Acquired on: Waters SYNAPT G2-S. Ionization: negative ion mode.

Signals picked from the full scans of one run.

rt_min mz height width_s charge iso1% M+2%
6.59 435.164 8.2e2 24 - - -
6.59 365.196 5.9e2 42 - - -
6.59 283.155 5.4e2 50 - - -
6.67 483.186 2.0e3 16 - - -
6.67 275.090 1.9e3 20 - - -
6.67 409.185 1.5e3 58 - - -
6.67 181.123 1.4e3 16 - - -
6.67 237.111 1.4e3 16 - - -
6.67 315.181 1.2e3 62 - - -
6.67 130.966 1.0e3 90 - - -
6.67 531.277 9.6e2 46 - - -
6.73 319.175 1.9e3 24 - - -
6.73 405.211 1.9e3 24 - - -
6.73 391.232 1.4e3 25 - - -
6.73 449.178 9.8e2 20 - - -
6.73 553.262 7.9e2 36 - - -
6.79 311.168 2.0e3 46 - - -
6.79 441.175 1.9e3 17 - - -
6.79 267.160 1.9e3 46 - - -
6.79 441.139 1.6e3 29 - - -
6.79 419.191 1.2e3 37 - - -
6.79 605.291 1.2e3 25 - - -
6.79 311.187 9.3e2 36 - - -
6.79 441.248 7.2e2 49 - - -
6.79 439.232 5.3e2 37 - - -
6.79 323.188 4.2e2 25 - - -
6.87 297.181 1.6e3 20 - - -
6.87 351.180 1.0e3 42 - - -
6.87 579.276 6.9e2 25 - - -
6.93 401.216 1.8e3 13 - - -
6.93 525.195 1.7e3 46 - - -
6.93 497.274 1.5e3 49 - - -
6.93 517.299 9.1e2 29 - - -
6.93 371.243 6.0e2 29 - - -
6.93 279.159 5.6e2 54 - - -
6.93 519.312 5.0e2 37 - - -
7.01 329.233 2.0e3 29 - - -
7.01 232.059 1.8e3 32 - - -
7.01 211.134 1.6e3 50 - - -
7.01 241.144 1.5e3 29 - - -
